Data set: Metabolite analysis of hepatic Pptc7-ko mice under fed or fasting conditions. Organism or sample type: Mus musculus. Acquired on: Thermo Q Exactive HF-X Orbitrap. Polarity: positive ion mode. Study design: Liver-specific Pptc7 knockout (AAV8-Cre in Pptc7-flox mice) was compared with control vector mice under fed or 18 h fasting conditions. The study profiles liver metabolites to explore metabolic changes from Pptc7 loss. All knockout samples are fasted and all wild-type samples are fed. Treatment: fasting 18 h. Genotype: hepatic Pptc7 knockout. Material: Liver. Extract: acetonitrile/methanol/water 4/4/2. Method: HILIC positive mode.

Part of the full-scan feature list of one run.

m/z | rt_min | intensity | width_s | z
175.0976 | 23.96 | 7.1e5 | 3 | -
159.0662 | 23.96 | 6.3e5 | 6 | -
119.0604 | 23.96 | 5.5e5 | 3 | -
173.0818 | 23.96 | 5.4e5 | 3 | -
146.0711 | 23.96 | 4.5e5 | 7 | -
121.0762 | 23.96 | 4.2e5 | 3 | -
135.0665 | 23.96 | 3.3e5 | 4 | -
123.1679 | 24.00 | 2.1e6 | 8 | -
124.1767 | 24.00 | 2.1e6 | 8 | -
123.9988 | 24.00 | 9.9e5 | 5 | -
82.1013 | 24.00 | 6.8e5 | 5 | -
82.0056 | 24.00 | 3.4e5 | 5 | -
100.0634 | 24.02 | 1.5e6 | 7 | -
123.1044 | 24.02 | 4.0e5 | 24 | -
124.1124 | 24.02 | 3.8e5 | 26 | -
123.0555 | 24.03 | 7.5e5 | 7 | -
126.0937 | 24.03 | 6.3e5 | 5 | -
97.0764 | 24.07 | 1.1e6 | 5 | -
147.0662 | 24.07 | 4.4e5 | 7 | -
83.0500 | 24.09 | 9.2e5 | 25 | -
126.0937 | 24.09 | 7.3e5 | 7 | -
123.7497 | 24.09 | 6.8e5 | 3 | -
124.0617 | 24.09 | 2.8e5 | 5 | -
122.7456 | 24.10 | 7.8e5 | 5 | -
123.0075 | 24.11 | 4.5e5 | 4 | -
124.0143 | 24.11 | 4.1e5 | 5 | -
123.1168 | 24.13 | 4.9e5 | 33 | -
84.0561 | 24.15 | 1.3e6 | 7 | -
99.0749 | 24.19 | 2.6e5 | 5 | -
83.0608 | 24.21 | 3.2e6 | 11 | -
97.0764 | 24.21 | 1.3e6 | 3 | -
122.0711 | 24.21 | 1.3e6 | 4 | -
82.0420 | 24.21 | 3.0e5 | 10 | -
126.0935 | 24.23 | 6.0e5 | 2 | -
125.0859 | 24.26 | 5.6e5 | 5 | -
123.1679 | 24.27 | 2.7e6 | 3 | -
124.1767 | 24.27 | 1.9e6 | 3 | -
122.9895 | 24.27 | 1.3e6 | 13 | -
122.9920 | 24.27 | 1.1e6 | 13 | -
82.1013 | 24.27 | 7.8e5 | 3 | -
82.0055 | 24.27 | 3.4e5 | 11 | -
122.7453 | 24.29 | 8.1e5 | 3 | -
123.0553 | 24.30 | 5.6e5 | 7 | -
81.0704 | 24.31 | 8.8e5 | 73 | -
126.0936 | 24.31 | 7.6e5 | 5 | -
124.0141 | 24.31 | 6.1e5 | 4 | -
123.0073 | 24.31 | 5.7e5 | 5 | -
84.0561 | 24.32 | 1.4e6 | 16 | -
123.1503 | 24.32 | 3.8e5 | 6 | -
124.1591 | 24.32 | 3.3e5 | 2 | -
133.0586 | 24.32 | 3.3e5 | 39 | -
108.0683 | 24.33 | 8.1e5 | 45 | -
124.1122 | 24.33 | 2.8e5 | 6 | -
123.0557 | 24.35 | 8.0e5 | 5 | -
99.0556 | 24.36 | 3.5e6 | 3 | -
80.0374 | 24.36 | 8.7e5 | 44 | -
124.1767 | 24.37 | 1.5e6 | 2 | -
95.0607 | 24.37 | 1.3e6 | 8 | -
112.0634 | 24.39 | 1.1e6 | 9 | -
188.0927 | 24.39 | 2.7e5 | 10 | -
123.1168 | 24.40 | 4.6e5 | 16 | -
123.4143 | 24.40 | 9.8e5 | 8 | -
122.7455 | 24.40 | 9.1e5 | 7 | -
84.0560 | 24.44 | 1.2e6 | 2 | -
122.9921 | 24.44 | 1.2e6 | 7 | -
82.1013 | 24.44 | 7.2e5 | 4 | -
123.0553 | 24.44 | 5.9e5 | 3 | -
123.1680 | 24.45 | 2.8e6 | 3 | -
124.1767 | 24.45 | 2.7e6 | 2 | -
122.9892 | 24.45 | 1.9e6 | 3 | -
123.9958 | 24.45 | 1.9e6 | 3 | -
123.7490 | 24.45 | 9.6e5 | 7 | -
123.9985 | 24.45 | 8.2e5 | 3 | -
123.0554 | 24.50 | 6.7e5 | 5 | -
83.0608 | 24.53 | 2.2e6 | 7 | -
108.0559 | 24.53 | 1.2e6 | 29 | -
112.0634 | 24.53 | 9.0e5 | 25 | -
123.9961 | 24.55 | 9.3e5 | 3 | -
84.0561 | 24.56 | 1.4e6 | 14 | -
123.1679 | 24.57 | 2.5e6 | 6 | -
124.1766 | 24.57 | 2.0e6 | 6 | -
122.9895 | 24.57 | 2.0e6 | 3 | -
123.9976 | 24.57 | 1.6e6 | 2 | -
82.1013 | 24.57 | 7.1e5 | 6 | -
122.9923 | 24.58 | 9.7e5 | 7 | -
124.0141 | 24.58 | 3.1e5 | 5 | -
82.0057 | 24.58 | 2.7e5 | 6 | -
200.0926 | 24.59 | 5.6e5 | 2 | -
159.0662 | 24.59 | 5.5e5 | 3 | -
175.0976 | 24.59 | 5.1e5 | 3 | -
174.0898 | 24.59 | 3.5e5 | 12 | -
203.1116 | 24.60 | 2.7e5 | 11 | -
123.1166 | 24.62 | 4.0e5 | 5 | -
83.0608 | 24.63 | 2.3e6 | 8 | -
148.0865 | 24.63 | 1.2e6 | 2 | -
110.0714 | 24.63 | 7.2e5 | 9 | -
68.0501 | 24.64 | 3.4e6 | 47 | -
82.0043 | 24.64 | 5.7e5 | 3 | -
123.0553 | 24.65 | 6.4e5 | 13 | -
100.0396 | 24.66 | 1.9e6 | 17 | -
112.0508 | 24.66 | 5.1e5 | 18 | -
124.1767 | 24.67 | 1.5e6 | 7 | -
123.4143 | 24.69 | 8.1e5 | 7 | -
122.7454 | 24.69 | 7.9e5 | 6 | -
122.0590 | 24.69 | 3.2e5 | 22 | -
83.0608 | 24.72 | 2.3e6 | 13 | -
110.0714 | 24.75 | 5.8e5 | 3 | -
123.1044 | 24.76 | 3.9e5 | 38 | -
123.0074 | 24.78 | 5.4e5 | 7 | -
124.0142 | 24.78 | 5.0e5 | 6 | -
123.1507 | 24.78 | 3.7e5 | 14 | -
123.1679 | 24.79 | 2.6e6 | 6 | -
122.9922 | 24.79 | 1.0e6 | 4 | -
123.9958 | 24.79 | 9.5e5 | 5 | -
123.4141 | 24.79 | 8.4e5 | 6 | -
82.0056 | 24.79 | 3.3e5 | 8 | -
82.1013 | 24.80 | 7.3e5 | 6 | -
124.0615 | 24.80 | 3.1e5 | 13 | -
124.1767 | 24.84 | 1.9e6 | 6 | -
122.9895 | 24.84 | 1.8e6 | 5 | -
96.0686 | 24.85 | 1.1e6 | 2 | -
123.1677 | 24.90 | 3.4e6 | 6 | -
122.9897 | 24.90 | 3.0e6 | 3 | -
124.1765 | 24.90 | 2.2e6 | 6 | -
82.1012 | 24.90 | 9.3e5 | 6 | -
82.0043 | 24.90 | 7.8e5 | 4 | -
123.9961 | 24.92 | 1.1e6 | 5 | -
124.1122 | 24.92 | 3.4e5 | 30 | -
97.0764 | 24.94 | 9.6e5 | 9 | -
106.0402 | 24.94 | 7.4e5 | 2 | -
160.0742 | 24.94 | 6.7e5 | 3 | -
175.0976 | 24.94 | 5.8e5 | 4 | -
200.0926 | 24.94 | 4.3e5 | 6 | -
147.0662 | 24.94 | 3.5e5 | 11 | -
122.7455 | 24.95 | 1.0e6 | 3 | -
123.4144 | 24.95 | 1.0e6 | 3 | -
124.4262 | 24.95 | 9.4e5 | 3 | -
124.1600 | 24.95 | 3.5e5 | 5 | -
